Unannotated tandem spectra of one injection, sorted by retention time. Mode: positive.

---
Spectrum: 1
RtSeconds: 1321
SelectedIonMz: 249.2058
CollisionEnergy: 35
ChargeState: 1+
mz_array: [100.9003, 114.8848, 117.0538, 172.9386, 174.9070, 190.8830, 193.0629, 221.0354, 231.0596, 233.0232]
intensity_array: [46, 331, 84, 999, 47, 36, 45, 59, 192, 39]

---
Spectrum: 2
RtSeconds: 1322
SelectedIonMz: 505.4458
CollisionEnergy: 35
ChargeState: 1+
mz_array: [233.0426, 254.2558, 255.1960, 282.2884, 311.2202, 313.2147, 449.2135, 464.2043, 487.2265, 490.5875]
intensity_array: [319, 203, 999, 218, 358, 698, 238, 218, 238, 158]

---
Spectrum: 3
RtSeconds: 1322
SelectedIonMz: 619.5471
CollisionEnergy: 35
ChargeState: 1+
mz_array: [309.3052, 311.2157, 369.1475, 427.3179, 575.8619, 591.7750, 601.5800]
intensity_array: [999, 689, 395, 249, 291, 270, 270]

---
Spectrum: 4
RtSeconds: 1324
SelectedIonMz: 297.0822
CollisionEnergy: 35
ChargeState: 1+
mz_array: [239.1436, 279.1273, 281.1281]
intensity_array: [23, 72, 999]

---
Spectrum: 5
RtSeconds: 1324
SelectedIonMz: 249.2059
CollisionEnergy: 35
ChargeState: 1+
mz_array: [114.9223, 117.0679, 172.9678, 175.1941, 193.0939, 203.0998, 205.0226, 221.0033, 231.0921, 233.2240]
intensity_array: [441, 122, 999, 89, 27, 76, 35, 25, 247, 40]

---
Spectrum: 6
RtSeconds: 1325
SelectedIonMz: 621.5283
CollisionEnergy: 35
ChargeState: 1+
mz_array: [197.0679, 239.1686, 311.1811, 492.9237, 528.9384, 579.8853, 593.2164, 603.7598]
intensity_array: [545, 704, 949, 999, 697, 746, 442, 444]

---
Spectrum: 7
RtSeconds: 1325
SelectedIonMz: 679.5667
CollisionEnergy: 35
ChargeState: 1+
mz_array: [397.6243]
intensity_array: [999]

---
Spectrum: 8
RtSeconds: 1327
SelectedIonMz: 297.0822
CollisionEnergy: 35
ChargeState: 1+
mz_array: [223.0699, 255.9855, 261.3264, 269.1020, 279.2294, 281.1863]
intensity_array: [12, 25, 12, 12, 72, 999]

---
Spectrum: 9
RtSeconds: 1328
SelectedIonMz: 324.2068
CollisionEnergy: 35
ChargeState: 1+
mz_array: [212.1210, 268.1715, 269.1666, 307.2198]
intensity_array: [32, 999, 499, 18]

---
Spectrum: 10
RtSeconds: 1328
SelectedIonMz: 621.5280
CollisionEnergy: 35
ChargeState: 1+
mz_array: [255.2124, 290.9938, 337.2535, 371.1550, 490.9092, 493.9200, 603.2962, 613.0200]
intensity_array: [999, 364, 428, 579, 395, 548, 455, 456]

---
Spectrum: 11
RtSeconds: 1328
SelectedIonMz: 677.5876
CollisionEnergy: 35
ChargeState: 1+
mz_array: [311.0164, 586.6188, 631.3713, 660.0195, 667.6468]
intensity_array: [999, 998, 863, 527, 661]

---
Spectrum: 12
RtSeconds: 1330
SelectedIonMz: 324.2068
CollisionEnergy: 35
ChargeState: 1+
mz_array: [212.0860, 268.1250]
intensity_array: [33, 999]

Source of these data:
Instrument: LTQ-FT (Thermo Fisher Scientific)
Run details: blank or medium control
Dataset: LC-MS analysis of parsley
